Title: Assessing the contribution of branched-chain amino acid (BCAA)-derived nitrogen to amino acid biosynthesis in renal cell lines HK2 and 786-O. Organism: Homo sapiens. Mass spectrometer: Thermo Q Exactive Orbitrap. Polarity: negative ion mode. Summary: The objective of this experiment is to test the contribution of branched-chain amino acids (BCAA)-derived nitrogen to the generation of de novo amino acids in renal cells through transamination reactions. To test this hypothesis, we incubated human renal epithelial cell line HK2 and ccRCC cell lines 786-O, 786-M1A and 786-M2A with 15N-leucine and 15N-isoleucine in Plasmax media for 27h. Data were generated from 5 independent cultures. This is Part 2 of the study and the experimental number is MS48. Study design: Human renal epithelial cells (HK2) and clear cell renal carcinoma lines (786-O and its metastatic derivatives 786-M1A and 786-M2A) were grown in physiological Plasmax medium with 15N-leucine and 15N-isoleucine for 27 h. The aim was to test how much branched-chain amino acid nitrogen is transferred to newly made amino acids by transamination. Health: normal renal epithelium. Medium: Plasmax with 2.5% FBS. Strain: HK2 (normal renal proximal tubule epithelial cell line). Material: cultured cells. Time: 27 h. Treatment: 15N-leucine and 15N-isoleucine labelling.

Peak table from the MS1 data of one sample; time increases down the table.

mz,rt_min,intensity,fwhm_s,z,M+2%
357.938,8.96,1.4e5,14,-,-
434.025,8.96,1.0e5,10,-,-
507.148,8.96,8.5e4,8,-,-
306.085,8.96,7.8e4,14,-,-
286.977,8.96,5.7e4,10,-,-
212.834,8.98,4.6e5,146,-,-
124.011,8.98,3.7e5,19,-,-
249.149,8.98,2.0e5,200,1,-
690.010,8.98,8.8e4,14,-,-
121.991,8.98,6.0e4,10,-,-
278.980,8.98,5.3e4,28,-,-
125.006,9.00,6.0e5,19,-,-
163.999,9.00,5.4e5,19,-,-
236.173,9.00,3.1e5,611,-,-
79.957,9.00,2.4e5,11,-,-
85.029,9.00,2.3e5,87,-,-
310.996,9.00,1.8e5,19,-,-
335.094,9.00,1.2e5,20,-,-
711.992,9.00,9.0e4,13,-,-
499.050,9.00,7.8e4,9,-,-
401.945,9.00,6.9e4,13,-,-
646.046,9.00,6.7e4,8,-,-
418.190,9.00,5.7e4,18,-,-
299.968,9.03,3.0e5,19,-,-
298.971,9.03,3.0e5,19,1,-
564.995,9.03,1.9e5,14,-,-
543.014,9.03,1.9e5,14,-,-
521.031,9.03,1.7e5,11,-,-
377.945,9.03,1.5e5,20,-,-
113.060,9.03,8.2e4,67,-,-
668.027,9.03,7.6e4,9,-,-
229.971,9.03,6.7e4,21,-,-
419.995,9.03,5.4e4,13,-,-
227.071,9.03,5.3e4,11,-,-
138.019,9.05,6.6e5,11,-,-
417.999,9.05,2.8e5,15,-,-
207.989,9.05,1.8e5,20,-,-
79.956,9.05,1.1e5,13,-,-
219.186,9.05,9.4e4,10,-,-
604.988,9.05,5.9e4,13,-,-
124.013,9.07,2.7e5,18,-,-
382.047,9.07,9.5e4,18,-,-
106.980,9.07,8.7e4,20,-,-
197.975,9.07,7.7e4,9,-,-
361.006,9.07,6.1e4,14,-,-
273.007,9.07,5.8e4,20,-,-
125.004,9.09,2.8e5,18,-,-
124.023,9.09,2.0e5,5,-,-
457.992,9.09,1.3e5,16,-,-
123.998,9.09,1.3e5,18,-,-
124.017,9.09,1.2e5,16,-,-
249.170,9.09,9.1e4,195,-,-
523.963,9.09,8.4e4,16,-,-
435.915,9.09,5.6e4,13,-,-
479.922,9.09,5.2e4,10,-,-
123.992,9.11,3.7e5,9,-,-
130.050,9.11,3.5e5,5,-,-
453.926,9.11,1.2e5,21,1,-
301.071,9.11,8.5e4,125,-,-
416.960,9.11,7.1e4,16,-,-
155.107,9.11,6.8e4,22,-,-
84.009,9.13,4.8e5,81,-,-
165.040,9.13,3.4e5,88,-,-
376.967,9.13,1.7e5,20,-,-
94.993,9.13,1.0e5,33,-,-
124.045,9.13,6.8e4,18,-,-
482.931,9.13,5.7e4,11,-,-
134.894,9.15,7.0e5,5,-,-
210.931,9.15,6.9e5,5,-,-
286.911,9.15,5.9e5,5,-,-
136.863,9.15,5.0e5,5,-,-
90.971,9.15,4.1e5,29,-,-
98.966,9.15,3.9e5,5,-,-
183.081,9.15,3.5e5,5,-,-
288.908,9.15,2.8e5,5,-,-
181.965,9.15,2.1e5,5,-,-
209.933,9.15,1.4e5,5,-,-
287.911,9.15,1.2e5,6,-,-
135.081,9.15,1.2e5,195,-,-
168.049,9.15,1.1e5,176,-,-
138.860,9.15,9.9e4,8,-,-
166.050,9.15,9.9e4,107,-,-
347.074,9.15,8.6e4,16,-,-
320.091,9.15,5.4e4,15,-,-
436.112,9.17,2.5e5,15,1,-
88.040,9.19,4.6e5,4,-,-
269.963,9.19,1.9e5,27,-,-
78.919,9.19,1.7e5,35,-,-
221.149,9.19,9.0e4,86,-,-
219.163,9.19,9.0e4,17,-,-
335.935,9.19,8.3e4,13,-,-
219.207,9.19,5.2e4,28,-,-
116.928,9.22,7.1e5,68,-,-
375.928,9.22,5.8e4,15,-,-
357.141,9.22,5.2e4,16,-,-
95.980,9.24,4.2e5,34,-,-
258.981,9.24,3.8e5,56,1,98
124.121,9.24,1.3e5,92,-,-
126.905,9.24,8.6e4,52,-,-
154.061,9.26,7.9e5,4,-,-
128.035,9.26,2.4e5,38,-,-
162.959,9.26,1.5e5,17,-,-
277.046,9.26,1.5e5,11,-,-
234.921,9.26,1.4e5,19,-,-
292.891,9.26,1.1e5,18,-,-
228.931,9.26,1.1e5,13,-,-
142.050,9.26,6.4e4,68,-,-
330.860,9.26,5.8e4,15,-,-
113.024,9.28,3.3e5,29,-,-
313.930,9.28,2.6e5,20,-,-
182.963,9.28,7.5e4,94,-,-
188.938,9.28,7.3e4,18,-,-
359.118,9.28,7.2e4,11,-,-
271.090,9.28,6.5e4,14,-,-
93.019,9.28,6.0e4,11,-,-
161.056,9.28,6.0e4,10,-,-
242.051,9.30,8.2e5,53,1,-
89.024,9.30,4.9e5,23,-,-
76.970,9.30,3.1e5,19,-,-
78.919,9.30,2.0e5,15,-,-
233.923,9.30,1.9e5,20,-,-
119.035,9.30,1.7e5,25,-,-
259.090,9.30,7.2e4,18,-,-
273.882,9.30,6.0e4,15,-,-
133.086,9.30,5.4e4,50,-,-
310.113,9.32,7.7e5,13,1,-
179.055,9.32,6.0e5,18,1,-
310.901,9.32,2.0e5,15,-,-
122.967,9.32,1.2e5,30,-,-
170.043,9.32,8.0e4,13,-,-
99.008,9.32,5.3e4,14,-,-
95.980,9.34,5.2e5,6,-,-
89.043,9.34,5.2e5,5,-,-
268.103,9.34,1.9e5,13,-,-
146.965,9.34,1.7e5,19,-,-
209.933,9.34,8.6e4,11,-,-
183.015,9.34,8.0e4,33,-,-
172.992,9.34,5.9e4,6,-,-
332.858,9.34,5.7e4,18,-,-
170.996,9.36,7.2e5,97,-,-
262.005,9.36,4.7e5,14,-,-
171.066,9.36,3.2e5,74,-,-
128.035,9.36,3.1e5,12,-,-
94.982,9.36,2.0e5,5,-,-
143.034,9.36,1.8e5,26,-,-
417.187,9.36,1.8e5,48,-,-
283.101,9.36,1.5e5,10,-,-
205.159,9.36,1.4e5,199,-,-
192.911,9.36,8.6e4,23,-,-
94.984,9.36,7.0e4,13,-,-
236.952,9.36,6.7e4,13,-,-
226.108,9.36,6.5e4,18,-,-
275.053,9.36,6.1e4,11,-,-
196.902,9.36,5.9e4,19,-,-
298.000,9.36,5.6e4,15,-,-
164.035,9.38,3.6e5,88,-,-
119.054,9.38,3.6e5,26,-,-
277.058,9.38,3.4e5,14,-,-
304.015,9.38,2.8e5,15,-,-
134.061,9.38,1.7e5,200,-,-
258.008,9.38,1.6e5,11,-,-
242.102,9.38,1.3e5,117,-,-
262.144,9.38,1.2e5,98,-,-
260.128,9.38,1.2e5,38,-,-
149.045,9.38,1.0e5,33,-,-
219.163,9.38,9.5e4,26,-,-
120.045,9.38,8.7e4,77,-,-
184.061,9.38,8.2e4,33,-,-
265.147,9.38,8.2e4,34,-,-
263.003,9.38,8.1e4,9,-,-
201.076,9.38,7.8e4,17,-,-
371.065,9.38,6.0e4,18,-,-
172.949,9.38,5.6e4,20,-,-
310.125,9.40,4.2e5,14,1,-
301.058,9.40,2.2e5,15,-,-
115.920,9.40,1.7e5,25,-,-
281.150,9.40,1.6e5,111,-,-
184.027,9.40,1.3e5,14,-,-
349.161,9.40,1.2e5,18,-,-
109.052,9.40,8.7e4,52,-,-
149.060,9.40,7.5e4,194,-,-
227.128,9.40,6.2e4,34,-,-
172.965,9.40,6.0e4,9,-,-
305.175,9.40,5.8e4,22,-,-
227.092,9.40,5.7e4,13,-,-
411.058,9.40,5.5e4,7,-,-
307.102,9.40,5.5e4,14,-,-
103.999,9.43,6.4e5,107,-,-
95.980,9.43,5.7e5,21,-,-
293.175,9.43,5.2e5,120,-,-
96.977,9.43,4.2e5,87,-,-
188.092,9.43,4.0e5,26,1,-
76.970,9.43,3.8e5,20,-,-
271.101,9.43,2.9e5,22,-,-
116.079,9.43,1.3e5,196,-,-
327.076,9.43,1.0e5,16,-,-
154.080,9.43,9.2e4,10,-,-
145.050,9.43,8.7e4,6,-,-
231.098,9.43,8.0e4,12,-,-
146.045,9.43,7.9e4,24,-,-
122.032,9.43,7.9e4,89,-,-
458.146,9.43,7.8e4,11,-,-
118.055,9.43,6.8e4,15,-,-
130.087,9.43,6.7e4,26,-,-
192.036,9.45,2.5e5,22,-,-
215.092,9.45,1.0e5,35,-,-
96.984,9.45,1.0e5,81,-,-
307.165,9.45,7.6e4,20,-,-
430.155,9.45,7.5e4,12,-,-
214.070,9.45,7.2e4,51,-,-
191.019,9.45,5.7e4,7,-,-
214.044,9.47,2.2e5,21,-,-
305.094,9.47,2.0e5,17,-,-
589.215,9.47,1.3e5,11,-,-
238.107,9.47,1.0e5,60,-,-
277.143,9.47,7.4e4,25,-,-
389.076,9.47,6.8e4,14,-,-
170.054,9.47,6.7e4,17,-,-
343.062,9.47,6.6e4,24,-,-
567.232,9.47,6.1e4,7,-,-
460.163,9.47,5.2e4,12,-,-
169.097,9.49,7.0e5,29,-,-
105.936,9.49,5.1e5,21,-,-
304.026,9.49,2.4e5,15,-,-
436.164,9.49,2.4e5,12,-,-
162.076,9.49,1.8e5,12,-,-
170.082,9.49,1.4e5,121,-,-
88.031,9.49,1.2e5,16,-,-
442.167,9.49,1.1e5,17,-,-
143.915,9.49,9.1e4,38,-,-
693.266,9.49,8.0e4,11,-,-
406.003,9.49,7.9e4,30,-,-
86.024,9.49,6.9e4,72,-,-
239.076,9.49,6.6e4,12,-,-
94.971,9.49,6.1e4,43,-,-
110.072,9.51,2.6e5,22,-,-
261.131,9.51,1.7e5,11,-,-
131.059,9.51,9.9e4,15,-,-
328.026,9.53,7.8e5,22,1,9
112.051,9.53,3.1e5,27,-,-
221.181,9.53,1.8e5,203,-,-
309.131,9.53,1.7e5,20,-,-
466.166,9.53,1.7e5,24,-,-
341.149,9.53,1.3e5,17,-,-
186.019,9.53,1.2e5,17,-,-
130.067,9.53,6.5e4,14,-,-
241.091,9.53,6.0e4,20,-,-
309.170,9.53,6.0e4,17,-,-
671.283,9.53,5.5e4,7,-,-
78.957,9.53,5.2e4,14,-,-
155.059,9.55,3.4e5,24,1,-
540.214,9.55,1.5e5,14,-,-
244.118,9.55,1.1e5,29,-,-
223.027,9.55,9.5e4,195,-,-
394.145,9.55,9.1e4,16,-,-
181.026,9.55,8.9e4,17,-,-
94.993,9.55,8.8e4,33,-,-
213.185,9.55,7.2e4,78,-,-
136.051,9.55,7.0e4,19,-,-
103.003,9.55,6.0e4,21,-,-
154.068,9.57,1.9e5,21,-,-
251.960,9.57,1.6e5,29,-,-
215.039,9.57,1.5e5,20,-,-
240.142,9.57,1.4e5,152,-,-
213.078,9.57,1.3e5,193,-,-
324.057,9.57,1.2e5,15,-,-
409.146,9.57,9.4e4,14,-,-
213.016,9.57,9.3e4,21,-,-
253.958,9.57,8.8e4,28,-,-
282.091,9.57,8.1e4,16,-,-
381.109,9.57,7.8e4,24,-,-
166.022,9.57,7.4e4,38,-,-
310.101,9.57,7.3e4,15,-,-
562.196,9.57,5.7e4,7,-,-
331.113,9.59,4.4e5,20,1,-
289.116,9.59,3.7e5,16,-,-
302.100,9.59,3.4e5,16,-,-
154.056,9.59,2.1e5,22,-,-
137.035,9.59,1.9e5,27,-,-
300.084,9.59,1.4e5,14,-,-
428.108,9.59,1.1e5,12,-,-
94.977,9.59,7.5e4,34,-,-
513.196,9.59,6.8e4,10,-,-
292.071,9.59,6.8e4,14,-,-
258.037,9.59,6.4e4,12,-,-
170.101,9.59,6.1e4,31,-,-
575.196,9.59,5.8e4,11,-,-
644.265,9.59,5.7e4,9,-,-
90.971,9.61,5.2e5,20,-,-
230.019,9.61,2.2e5,16,-,-
93.045,9.61,2.1e5,24,-,-
154.056,9.61,1.6e5,11,-,-
152.995,9.61,1.5e5,19,-,-
411.164,9.61,1.3e5,14,-,-
360.068,9.61,1.0e5,15,-,-
254.988,9.61,1.0e5,15,-,-
402.077,9.61,9.8e4,17,-,-
207.003,9.61,8.1e4,16,-,-
78.958,9.61,6.5e4,12,-,-
226.048,9.63,5.2e5,16,-,-
242.079,9.63,1.9e5,16,-,-
295.101,9.63,1.7e5,27,-,-
78.959,9.63,9.1e4,12,-,-
125.000,9.63,8.2e4,14,-,-
316.116,9.63,7.9e4,15,-,-
187.097,9.63,7.4e4,9,-,-
471.146,9.63,6.2e4,14,-,-
264.160,9.63,6.1e4,72,-,-
192.987,9.65,5.5e5,18,-,-
340.077,9.65,1.7e5,17,-,-
261.063,9.65,1.7e5,11,-,-
219.003,9.65,1.1e5,17,-,-
420.117,9.65,8.1e4,13,-,-
241.011,9.65,5.2e4,15,-,-
176.043,9.67,3.8e5,35,1,-
288.075,9.67,1.2e5,14,-,-
155.070,9.67,6.5e4,25,-,-
154.083,9.67,5.6e4,13,-,-
239.039,9.70,4.4e5,35,-,-
281.977,9.70,3.9e5,11,-,-
76.970,9.70,3.3e5,9,-,-
187.060,9.70,9.3e4,52,-,-
125.097,9.70,8.5e4,202,-,-
214.970,9.70,6.0e4,16,-,-
217.057,9.70,5.8e4,28,-,-
283.973,9.70,5.5e4,7,-,-
108.012,9.72,4.6e5,15,-,-
285.063,9.72,2.1e5,10,-,-
129.092,9.74,5.1e5,179,-,-
93.018,9.74,6.1e4,25,-,-
217.029,9.74,5.5e4,4,-,-
359.954,9.76,8.0e4,11,-,-
219.141,9.76,5.6e4,34,-,-
216.036,9.76,5.4e4,23,-,-
172.949,9.76,5.4e4,15,-,-
154.087,9.78,1.2e5,47,-,-
219.185,9.78,9.2e4,42,-,-
134.047,9.78,7.4e4,54,-,-
193.035,9.80,2.6e5,23,-,-
196.054,9.80,1.9e5,24,-,-
94.993,9.80,9.7e4,10,-,-
197.054,9.80,5.5e4,13,-,-
144.975,9.84,3.3e5,101,-,-
142.917,9.84,1.2e5,42,-,-
374.093,9.84,1.1e5,23,-,-
208.984,9.84,1.0e5,18,-,-
119.048,9.86,6.2e4,14,-,-
96.960,9.86,5.9e4,59,-,-
95.980,9.88,4.7e5,11,-,-
347.102,9.88,8.7e4,48,-,-
173.957,9.91,8.1e5,70,-,-
94.977,9.91,6.7e4,10,-,-
172.949,9.91,6.6e4,25,-,-
311.901,9.91,6.5e4,38,-,-
312.913,9.91,5.5e4,35,-,-
131.046,9.95,2.8e5,4,-,-
95.980,9.97,4.8e5,5,-,-
234.921,9.97,1.9e5,45,-,-
80.917,9.99,2.0e5,44,-,-
140.919,9.99,1.2e5,45,-,-
219.185,9.99,8.1e4,19,-,-
239.076,9.99,6.5e4,16,-,-
145.054,9.99,5.2e4,14,-,-
302.072,10.01,1.1e5,15,-,-
275.053,10.01,6.3e4,14,-,-
313.000,10.03,1.0e5,19,-,-
385.145,10.03,8.2e4,13,-,-
325.124,10.03,6.7e4,14,-,-
114.901,10.03,6.6e4,42,-,-
312.898,10.03,5.2e4,39,-,-
273.007,10.05,1.3e5,15,-,-
378.971,10.05,7.7e4,16,-,-
319.026,10.07,7.5e5,13,-,-
146.065,10.07,7.5e5,14,1,-
167.043,10.07,7.0e5,15,-,-
127.051,10.07,6.3e5,14,1,-
128.035,10.07,4.6e5,16,-,-
230.038,10.07,4.3e5,19,-,-
313.112,10.07,4.0e5,11,-,-
403.554,10.07,1.8e5,16,2,-
322.112,10.07,1.5e5,16,-,-
229.043,10.07,9.0e4,16,-,-
320.024,10.07,8.5e4,14,-,-
128.048,10.07,6.1e4,10,-,-
208.934,10.10,5.3e5,14,-,-
96.969,10.10,4.2e5,47,-,-
114.019,10.10,4.1e5,8,-,-
210.931,10.10,2.1e5,19,-,-
286.911,10.10,1.8e5,20,-,-
207.035,10.10,1.4e5,15,-,-
134.894,10.10,1.3e5,5,-,-
397.003,10.10,1.3e5,14,1,-
288.908,10.10,1.1e5,14,-,-
314.108,10.10,7.7e4,10,-,-
125.035,10.10,7.1e4,14,-,-
321.022,10.10,5.8e4,13,-,-
371.129,10.10,5.4e4,11,-,-
131.050,10.10,5.2e4,13,-,-
299.096,10.12,5.9e5,11,1,-
168.042,10.12,4.2e5,23,1,-
